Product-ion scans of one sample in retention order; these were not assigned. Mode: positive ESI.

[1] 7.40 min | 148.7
<pre>
116.5,1.00
148.8,0.27
120.7,0.16
134.6,0.12
104.4,0.11
115.3,0.05
84.6,0.05
103.6,0.04
42.9,0.03
56.7,0.03
145.4,0.02
129.8,0.02
</pre>

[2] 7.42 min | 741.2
<pre>
741.2,1.00
512.0,0.31
724.1,0.31
594.2,0.04
668.5,0.02
496.9,0.02
656.2,0.01
440.0,0.01
</pre>

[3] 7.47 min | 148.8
<pre>
116.5,1.00
134.5,0.34
148.9,0.29
130.2,0.11
118.5,0.07
133.8,0.05
138.4,0.05
84.7,0.04
90.9,0.03
120.2,0.03
58.7,0.03
106.7,0.03
</pre>

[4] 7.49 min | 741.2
<pre>
741.1,1.00
724.1,0.47
705.9,0.20
497.1,0.11
584.9,0.11
512.0,0.06
342.6,0.04
229.9,0.04
439.0,0.03
594.0,0.03
609.2,0.03
578.0,0.02
</pre>

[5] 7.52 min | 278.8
<pre>
204.5,1.00
166.6,0.61
148.8,0.42
202.0,0.17
234.7,0.16
203.8,0.15
279.0,0.12
236.6,0.09
260.5,0.08
263.6,0.05
250.4,0.05
202.8,0.03
238.5,0.02
</pre>

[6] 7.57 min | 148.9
<pre>
116.6,1.00
148.7,0.55
134.3,0.47
130.7,0.17
120.8,0.12
72.7,0.09
102.3,0.08
58.4,0.06
115.3,0.05
136.4,0.03
</pre>

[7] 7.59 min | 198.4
<pre>
198.7,1.00
165.6,0.51
180.6,0.23
184.4,0.21
154.7,0.20
68.8,0.19
170.8,0.19
186.8,0.16
182.9,0.13
158.5,0.11
85.7,0.09
183.6,0.09
161.7,0.07
193.1,0.04
</pre>

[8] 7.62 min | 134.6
<pre>
88.5,1.00
72.7,0.59
120.0,0.47
106.7,0.39
104.6,0.27
134.7,0.26
116.2,0.25
124.8,0.24
120.7,0.22
116.9,0.20
43.6,0.17
70.8,0.12
101.9,0.12
118.8,0.06
</pre>

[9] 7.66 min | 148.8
<pre>
148.8,1.00
116.5,0.43
134.5,0.30
73.0,0.12
130.6,0.05
84.4,0.04
87.5,0.03
58.6,0.03
42.6,0.03
92.4,0.02
138.7,0.02
120.9,0.02
115.5,0.01
</pre>

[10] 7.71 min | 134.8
<pre>
116.7,1.00
72.7,0.95
88.7,0.43
106.7,0.36
124.6,0.28
118.6,0.16
102.7,0.13
105.9,0.12
44.7,0.10
73.4,0.10
134.9,0.09
42.7,0.09
120.7,0.08
119.8,0.05
</pre>

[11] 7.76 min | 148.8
<pre>
116.4,1.00
148.8,0.63
134.5,0.50
130.1,0.23
58.6,0.15
130.8,0.12
139.7,0.11
132.3,0.07
133.3,0.07
102.7,0.05
104.9,0.05
117.5,0.04
135.6,0.03
146.0,0.02
</pre>

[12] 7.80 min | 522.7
<pre>
409.5,1.00
407.8,0.58
439.6,0.25
260.7,0.18
262.8,0.15
395.7,0.14
222.6,0.13
504.9,0.13
282.7,0.11
334.6,0.10
473.8,0.10
396.5,0.07
502.5,0.06
337.5,0.06
</pre>

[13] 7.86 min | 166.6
<pre>
166.8,1.00
148.6,0.83
152.4,0.68
134.5,0.55
104.7,0.38
138.9,0.24
132.6,0.22
151.3,0.20
92.9,0.20
95.8,0.13
108.8,0.11
107.3,0.09
122.4,0.08
124.8,0.08
</pre>

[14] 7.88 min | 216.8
<pre>
198.6,1.00
202.4,0.69
216.8,0.58
206.9,0.51
210.8,0.40
110.8,0.29
114.3,0.22
180.6,0.18
146.6,0.17
159.7,0.16
142.4,0.13
74.0,0.11
184.8,0.10
144.0,0.10
</pre>

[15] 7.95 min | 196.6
<pre>
163.6,1.00
181.3,0.32
164.6,0.10
152.6,0.06
196.7,0.04
178.8,0.04
179.8,0.04
177.5,0.02
182.3,0.02
</pre>

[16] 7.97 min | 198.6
<pre>
166.7,1.00
183.8,0.62
180.9,0.42
180.2,0.38
198.9,0.35
183.0,0.26
197.0,0.26
165.7,0.26
110.7,0.24
112.7,0.19
162.3,0.15
184.6,0.13
178.0,0.09
156.4,0.09
</pre>

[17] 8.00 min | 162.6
<pre>
162.7,1.00
106.6,0.55
118.6,0.34
130.7,0.24
144.7,0.18
148.4,0.15
105.3,0.14
129.4,0.14
152.6,0.12
134.6,0.08
131.7,0.07
88.5,0.06
72.7,0.05
117.0,0.05
</pre>

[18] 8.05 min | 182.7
<pre>
154.7,1.00
182.7,0.16
126.6,0.11
167.3,0.03
153.7,0.03
</pre>

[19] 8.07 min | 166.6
<pre>
148.6,1.00
152.4,0.97
120.1,0.49
134.5,0.44
104.6,0.37
122.7,0.27
82.9,0.13
138.6,0.12
132.6,0.10
58.9,0.10
105.6,0.08
151.5,0.08
106.6,0.07
133.5,0.07
</pre>

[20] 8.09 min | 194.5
<pre>
179.5,1.00
161.5,0.85
166.9,0.20
176.5,0.15
178.4,0.12
131.6,0.06
162.7,0.06
158.3,0.05
194.7,0.05
165.8,0.04
98.5,0.04
180.8,0.03
159.3,0.03
177.2,0.03
</pre>

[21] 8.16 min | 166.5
<pre>
152.6,1.00
134.5,0.42
104.8,0.40
151.5,0.36
148.6,0.32
166.8,0.28
150.4,0.28
153.4,0.26
109.0,0.19
147.7,0.18
96.5,0.16
163.8,0.12
137.7,0.11
120.7,0.09
</pre>

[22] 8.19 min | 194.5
<pre>
179.4,1.00
161.6,0.63
176.8,0.08
162.7,0.08
166.8,0.07
132.7,0.06
194.2,0.03
89.8,0.03
</pre>

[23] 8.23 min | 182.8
<pre>
154.6,1.00
182.6,0.14
126.6,0.12
164.7,0.03
</pre>

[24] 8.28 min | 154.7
<pre>
154.9,1.00
140.3,0.98
136.6,0.81
94.9,0.78
126.7,0.58
110.5,0.26
115.6,0.22
118.9,0.11
108.6,0.10
122.7,0.10
80.7,0.09
101.5,0.08
</pre>

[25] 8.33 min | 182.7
<pre>
154.7,1.00
126.7,0.11
182.8,0.10
154.0,0.04
</pre>

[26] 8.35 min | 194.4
<pre>
179.5,1.00
161.6,0.99
176.6,0.13
180.5,0.09
194.6,0.05
166.3,0.04
158.4,0.04
117.8,0.03
178.0,0.02
</pre>

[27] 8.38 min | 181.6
<pre>
162.9,1.00
122.8,0.70
149.4,0.46
167.6,0.46
164.7,0.37
148.6,0.30
163.7,0.22
166.3,0.16
150.1,0.11
120.9,0.06
145.2,0.05
123.6,0.03
</pre>

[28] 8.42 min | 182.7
<pre>
154.6,1.00
182.8,0.15
126.6,0.10
153.5,0.03
</pre>

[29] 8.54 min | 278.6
<pre>
204.5,1.00
148.7,0.90
166.4,0.56
165.6,0.25
202.6,0.24
272.6,0.23
217.5,0.20
261.7,0.18
264.1,0.16
232.6,0.16
257.2,0.16
260.5,0.13
234.7,0.10
233.5,0.08
</pre>

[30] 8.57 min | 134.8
<pre>
116.8,1.00
88.6,0.96
72.7,0.84
134.6,0.55
106.7,0.44
101.5,0.41
119.6,0.37
116.2,0.36
124.4,0.35
44.6,0.34
71.0,0.21
118.6,0.18
120.4,0.17
42.7,0.17
</pre>

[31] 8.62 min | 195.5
<pre>
180.8,1.00
162.9,0.76
163.7,0.71
195.9,0.28
181.5,0.25
161.6,0.23
179.9,0.21
175.3,0.16
80.9,0.15
176.6,0.13
148.4,0.10
178.5,0.07
88.6,0.07
120.2,0.06
</pre>

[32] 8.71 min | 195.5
<pre>
163.6,1.00
181.5,0.54
162.6,0.36
176.7,0.21
177.6,0.10
178.3,0.08
180.5,0.07
106.8,0.07
185.5,0.07
167.2,0.03
183.7,0.03
132.7,0.03
179.5,0.03
</pre>

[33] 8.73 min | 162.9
<pre>
162.8,1.00
106.7,0.35
130.7,0.23
149.5,0.17
148.3,0.16
116.6,0.13
88.7,0.13
137.6,0.12
144.9,0.11
133.7,0.10
100.7,0.07
106.1,0.07
118.7,0.07
153.5,0.04
</pre>

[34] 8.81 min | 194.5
<pre>
161.6,1.00
179.5,0.82
120.5,0.08
166.8,0.08
194.6,0.07
182.8,0.05
148.8,0.04
106.7,0.04
105.6,0.03
180.4,0.02
177.2,0.02
</pre>

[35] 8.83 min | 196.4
<pre>
163.6,1.00
181.4,0.40
196.8,0.05
180.4,0.05
</pre>

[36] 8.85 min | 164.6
<pre>
150.4,1.00
132.6,0.98
149.5,0.53
133.7,0.48
131.5,0.44
146.7,0.23
148.1,0.20
104.8,0.18
134.7,0.17
136.6,0.16
120.7,0.14
107.7,0.13
151.7,0.11
80.8,0.08
</pre>

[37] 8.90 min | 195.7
<pre>
163.6,1.00
181.4,0.62
162.7,0.09
180.1,0.05
166.6,0.04
195.7,0.02
177.7,0.02
</pre>

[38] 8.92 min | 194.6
<pre>
161.6,1.00
179.5,0.88
162.7,0.11
148.8,0.07
166.3,0.06
167.7,0.06
180.2,0.05
163.8,0.04
150.1,0.04
194.6,0.04
88.6,0.03
</pre>

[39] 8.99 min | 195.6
<pre>
163.7,1.00
181.3,0.55
176.6,0.28
162.9,0.22
180.1,0.10
195.5,0.05
177.9,0.03
132.8,0.02
166.5,0.02
147.9,0.02
</pre>

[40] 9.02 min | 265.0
<pre>
264.7,1.00
233.9,0.63
152.6,0.27
166.7,0.25
98.8,0.21
218.5,0.19
175.9,0.16
192.0,0.16
204.8,0.13
</pre>

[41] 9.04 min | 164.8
<pre>
150.4,1.00
132.7,0.99
120.6,0.27
149.1,0.25
149.7,0.24
106.6,0.22
165.0,0.22
147.9,0.12
146.8,0.12
134.6,0.11
116.8,0.10
105.0,0.08
133.6,0.07
90.3,0.07
</pre>

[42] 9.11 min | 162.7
<pre>
162.7,1.00
106.7,0.51
148.5,0.26
88.6,0.25
118.6,0.24
100.3,0.20
134.8,0.18
130.8,0.14
116.7,0.12
129.7,0.08
113.2,0.07
144.6,0.07
80.5,0.07
131.7,0.06
</pre>

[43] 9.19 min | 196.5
<pre>
163.6,1.00
181.5,0.47
164.7,0.12
180.8,0.08
178.7,0.06
138.8,0.02
</pre>

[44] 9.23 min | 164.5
<pre>
150.5,1.00
132.6,0.80
149.6,0.72
164.8,0.57
131.6,0.45
133.4,0.38
85.9,0.14
121.5,0.14
120.5,0.12
106.7,0.12
104.7,0.11
89.7,0.09
117.7,0.08
134.5,0.07
</pre>

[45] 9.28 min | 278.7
<pre>
204.3,1.00
166.6,0.65
148.7,0.58
249.5,0.18
232.5,0.14
260.9,0.13
275.6,0.11
202.3,0.07
270.1,0.06
278.8,0.06
234.3,0.04
263.7,0.02
</pre>

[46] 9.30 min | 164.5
<pre>
149.5,1.00
132.7,0.95
150.4,0.61
133.5,0.56
164.6,0.38
131.7,0.34
104.7,0.20
146.7,0.19
117.6,0.10
136.7,0.09
134.5,0.09
106.3,0.08
148.8,0.08
138.8,0.06
</pre>

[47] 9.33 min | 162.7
<pre>
162.7,1.00
106.5,0.66
118.8,0.49
116.7,0.23
144.8,0.16
104.7,0.15
148.3,0.15
131.6,0.12
130.7,0.12
133.5,0.09
147.1,0.08
134.7,0.07
136.7,0.05
72.8,0.03
</pre>

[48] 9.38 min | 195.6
<pre>
163.6,1.00
181.3,0.49
162.7,0.31
180.6,0.11
179.8,0.10
148.6,0.10
193.7,0.06
132.7,0.05
176.8,0.04
178.7,0.04
134.8,0.03
152.7,0.03
84.6,0.03
157.3,0.03
</pre>

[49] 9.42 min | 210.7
<pre>
148.8,1.00
210.8,0.65
192.5,0.60
98.5,0.31
201.9,0.26
178.7,0.20
139.7,0.18
182.5,0.16
193.9,0.15
199.6,0.10
136.8,0.09
165.5,0.06
164.7,0.05
149.8,0.05
</pre>

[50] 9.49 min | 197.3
<pre>
164.5,1.00
196.9,0.58
178.6,0.31
182.3,0.29
122.3,0.20
152.4,0.10
112.8,0.09
150.9,0.08
156.9,0.07
180.5,0.06
126.7,0.05
153.9,0.05
179.5,0.04
151.6,0.04
</pre>

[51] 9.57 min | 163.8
<pre>
149.5,1.00
133.6,0.64
106.6,0.45
131.6,0.40
163.8,0.32
88.7,0.17
148.5,0.16
130.5,0.12
90.0,0.07
144.9,0.05
116.7,0.05
145.9,0.04
105.4,0.04
122.3,0.04
</pre>

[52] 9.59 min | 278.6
<pre>
166.7,1.00
204.4,0.86
263.5,0.76
278.6,0.28
148.8,0.25
174.5,0.22
190.6,0.15
231.5,0.13
220.6,0.13
249.3,0.12
260.6,0.10
219.4,0.10
216.9,0.08
245.6,0.08
</pre>

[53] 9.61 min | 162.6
<pre>
162.6,1.00
106.5,0.35
144.8,0.23
118.7,0.18
130.6,0.16
131.6,0.14
90.7,0.10
88.6,0.08
126.8,0.08
147.7,0.06
148.5,0.06
117.5,0.04
116.7,0.03
82.6,0.02
</pre>

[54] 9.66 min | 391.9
<pre>
148.9,1.00
278.6,1.00
166.6,0.41
260.4,0.37
112.4,0.05
279.7,0.04
165.7,0.02
259.0,0.02
</pre>

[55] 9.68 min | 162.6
<pre>
106.6,1.00
162.8,0.90
118.7,0.61
88.6,0.48
130.6,0.46
144.6,0.44
148.2,0.36
116.9,0.36
131.7,0.22
154.2,0.17
129.8,0.16
132.4,0.14
134.6,0.11
145.8,0.10
</pre>

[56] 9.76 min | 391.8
<pre>
278.7,1.00
148.9,0.93
166.6,0.55
260.3,0.39
112.6,0.09
279.7,0.07
259.4,0.06
149.8,0.05
257.4,0.04
277.7,0.04
148.3,0.03
</pre>

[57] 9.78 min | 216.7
<pre>
198.8,1.00
180.8,0.35
178.6,0.30
202.5,0.20
146.2,0.14
216.5,0.14
158.6,0.13
71.6,0.12
155.5,0.12
110.9,0.11
150.6,0.09
104.6,0.08
129.8,0.08
159.7,0.07
</pre>

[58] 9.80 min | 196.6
<pre>
163.6,1.00
181.3,0.43
178.7,0.27
182.4,0.08
164.6,0.08
196.8,0.06
110.6,0.06
152.6,0.05
136.9,0.05
162.9,0.05
179.7,0.03
56.5,0.03
159.7,0.03
150.5,0.03
</pre>

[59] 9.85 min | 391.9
<pre>
278.6,1.00
148.9,0.87
166.7,0.33
260.4,0.26
279.7,0.10
259.5,0.10
149.9,0.09
112.5,0.03
277.6,0.03
257.2,0.03
167.6,0.02
261.4,0.02
</pre>

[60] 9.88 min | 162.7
<pre>
162.8,1.00
106.7,0.51
144.0,0.24
130.5,0.24
144.7,0.22
148.5,0.21
118.7,0.20
134.6,0.15
117.6,0.15
116.7,0.13
74.8,0.11
104.4,0.09
88.7,0.09
82.7,0.08
</pre>

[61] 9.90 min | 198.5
<pre>
170.7,1.00
68.7,0.88
181.0,0.88
179.8,0.84
159.6,0.49
162.0,0.41
114.0,0.41
100.9,0.34
82.6,0.33
83.9,0.26
169.4,0.25
94.5,0.17
125.1,0.12
</pre>

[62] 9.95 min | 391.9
<pre>
148.9,1.00
278.6,0.95
166.7,0.39
260.5,0.24
259.9,0.16
165.7,0.03
279.6,0.02
112.1,0.02
277.8,0.02
</pre>

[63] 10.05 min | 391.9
<pre>
278.6,1.00
148.8,0.99
166.6,0.43
260.4,0.43
149.9,0.08
277.9,0.06
279.7,0.05
112.5,0.03
258.9,0.02
</pre>

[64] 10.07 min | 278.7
<pre>
148.9,1.00
204.6,0.77
166.7,0.53
239.6,0.31
260.7,0.27
263.7,0.22
222.4,0.22
166.0,0.13
278.7,0.10
151.4,0.09
259.8,0.07
231.9,0.06
248.3,0.04
</pre>

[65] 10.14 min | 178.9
<pre>
164.4,1.00
178.8,0.60
160.6,0.53
150.7,0.41
161.8,0.30
146.7,0.19
104.6,0.17
102.6,0.15
146.1,0.13
148.5,0.08
152.2,0.05
</pre>

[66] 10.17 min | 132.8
<pre>
118.5,1.00
100.6,0.75
132.6,0.20
114.7,0.13
104.5,0.13
71.8,0.12
85.7,0.09
87.9,0.08
122.4,0.07
131.0,0.06
103.6,0.05
113.6,0.03
</pre>

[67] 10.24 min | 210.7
<pre>
210.9,1.00
148.8,0.39
182.6,0.19
192.7,0.07
193.8,0.07
104.5,0.07
198.5,0.06
164.8,0.06
181.4,0.05
150.6,0.04
195.3,0.04
165.9,0.04
69.7,0.04
69.0,0.04
</pre>

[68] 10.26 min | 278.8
<pre>
204.3,1.00
166.5,0.38
148.7,0.28
278.7,0.21
256.3,0.08
232.5,0.07
249.2,0.06
250.3,0.06
267.7,0.06
176.6,0.06
261.7,0.04
259.9,0.03
158.4,0.03
140.7,0.02
</pre>

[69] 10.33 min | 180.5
<pre>
162.7,1.00
162.1,0.26
180.8,0.24
165.8,0.17
148.7,0.13
152.8,0.12
149.6,0.11
96.7,0.09
122.5,0.08
172.7,0.07
147.5,0.06
133.3,0.05
135.1,0.04
168.1,0.03
</pre>

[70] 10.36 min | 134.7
<pre>
116.7,1.00
106.8,0.71
88.5,0.59
72.6,0.39
134.6,0.39
116.0,0.31
119.4,0.30
120.6,0.28
44.5,0.13
102.9,0.12
124.4,0.10
117.6,0.08
69.6,0.06
118.5,0.03
</pre>

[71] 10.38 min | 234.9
<pre>
216.9,1.00
220.2,0.35
136.7,0.27
188.8,0.22
235.0,0.19
100.1,0.14
174.7,0.13
87.8,0.12
164.8,0.11
173.8,0.09
190.7,0.08
233.0,0.07
176.7,0.06
138.8,0.05
</pre>

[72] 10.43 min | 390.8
<pre>
148.8,1.00
278.6,0.68
166.6,0.60
260.4,0.20
259.5,0.06
277.6,0.03
112.7,0.03
</pre>

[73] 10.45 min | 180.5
<pre>
162.7,1.00
148.8,0.77
180.8,0.65
165.5,0.32
166.6,0.30
161.8,0.25
152.7,0.21
104.5,0.19
136.5,0.14
135.0,0.13
120.8,0.12
110.7,0.07
164.5,0.06
94.8,0.05
</pre>

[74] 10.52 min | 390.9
<pre>
148.8,1.00
278.7,0.95
166.7,0.52
260.3,0.17
112.6,0.04
165.3,0.03
</pre>

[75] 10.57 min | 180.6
<pre>
162.7,1.00
180.8,0.47
148.6,0.31
122.9,0.15
166.6,0.13
121.0,0.07
117.7,0.06
165.5,0.05
134.3,0.03
106.8,0.03
136.4,0.03
</pre>

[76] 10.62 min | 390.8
<pre>
148.9,1.00
278.6,0.71
166.6,0.61
260.3,0.21
112.6,0.05
259.1,0.03
111.9,0.02
</pre>

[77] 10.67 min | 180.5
<pre>
162.6,1.00
148.6,0.26
147.6,0.12
134.6,0.11
104.6,0.09
180.7,0.06
149.5,0.05
151.7,0.04
122.4,0.02
165.4,0.02
</pre>

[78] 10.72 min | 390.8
<pre>
148.9,1.00
278.6,0.90
166.6,0.67
260.4,0.28
259.6,0.04
332.4,0.02
</pre>

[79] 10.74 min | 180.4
<pre>
162.7,1.00
180.8,0.36
180.1,0.25
150.5,0.19
148.6,0.13
161.3,0.10
121.4,0.07
122.6,0.05
153.0,0.04
104.7,0.04
138.9,0.03
178.6,0.02
</pre>

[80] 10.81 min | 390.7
<pre>
148.9,1.00
278.6,0.60
166.7,0.43
260.2,0.21
112.4,0.03
148.2,0.02
</pre>

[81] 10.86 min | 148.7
<pre>
116.6,1.00
134.6,0.29
148.8,0.27
130.7,0.13
133.7,0.13
120.8,0.07
102.7,0.06
119.7,0.04
115.5,0.04
129.8,0.04
111.7,0.03
59.9,0.02
</pre>

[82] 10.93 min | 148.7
<pre>
116.4,1.00
148.8,0.65
134.4,0.37
120.7,0.24
129.8,0.15
138.7,0.07
72.7,0.06
130.7,0.06
133.5,0.05
</pre>

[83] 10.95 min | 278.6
<pre>
204.5,1.00
148.7,0.34
166.4,0.22
233.7,0.17
260.0,0.09
95.8,0.06
86.6,0.04
180.7,0.03
245.6,0.02
260.8,0.02
263.5,0.02
</pre>

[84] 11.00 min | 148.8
<pre>
116.5,1.00
148.8,0.36
130.6,0.20
134.5,0.19
104.9,0.09
93.8,0.08
147.2,0.04
120.3,0.04
129.8,0.04
133.6,0.03
101.8,0.03
73.0,0.03
124.8,0.02
131.4,0.02
</pre>

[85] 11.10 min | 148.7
<pre>
116.5,1.00
134.5,0.36
148.7,0.33
129.7,0.12
130.4,0.08
72.2,0.04
102.8,0.03
110.7,0.03
84.7,0.03
106.9,0.02
115.9,0.02
</pre>

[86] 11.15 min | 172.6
<pre>
154.6,1.00
172.9,0.90
157.3,0.58
158.5,0.53
140.8,0.33
112.6,0.18
126.5,0.18
131.0,0.11
139.6,0.11
84.5,0.11
</pre>

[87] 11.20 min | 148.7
<pre>
116.6,1.00
134.4,0.27
148.8,0.24
116.0,0.20
120.5,0.20
72.7,0.13
104.7,0.11
138.5,0.11
130.6,0.08
130.0,0.08
73.4,0.05
56.4,0.03
</pre>

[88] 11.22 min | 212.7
<pre>
212.8,1.00
194.7,0.67
198.4,0.58
149.9,0.50
112.6,0.30
166.7,0.24
183.9,0.21
154.5,0.14
59.7,0.13
184.5,0.13
138.9,0.10
83.7,0.09
179.8,0.06
</pre>

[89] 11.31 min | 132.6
<pre>
118.5,1.00
100.6,0.64
85.6,0.45
132.8,0.16
114.8,0.14
113.7,0.10
104.7,0.07
90.8,0.06
72.6,0.04
88.6,0.03
86.6,0.02
89.6,0.02
117.0,0.02
</pre>

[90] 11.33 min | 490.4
<pre>
472.9,1.00
379.0,0.18
445.4,0.15
264.8,0.08
262.6,0.08
375.8,0.08
391.0,0.07
488.3,0.06
229.0,0.04
232.6,0.04
330.7,0.03
388.1,0.02
</pre>

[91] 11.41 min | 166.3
<pre>
119.7,1.00
104.5,0.64
148.7,0.42
110.6,0.34
134.4,0.25
133.2,0.18
151.7,0.16
152.8,0.14
122.8,0.13
109.0,0.12
138.8,0.10
106.4,0.10
150.7,0.02
</pre>

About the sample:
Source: Pseudomonas aeruginosa
Acquired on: LCQ Advantage
Sample: strain: PA14; treatment: untreated
Data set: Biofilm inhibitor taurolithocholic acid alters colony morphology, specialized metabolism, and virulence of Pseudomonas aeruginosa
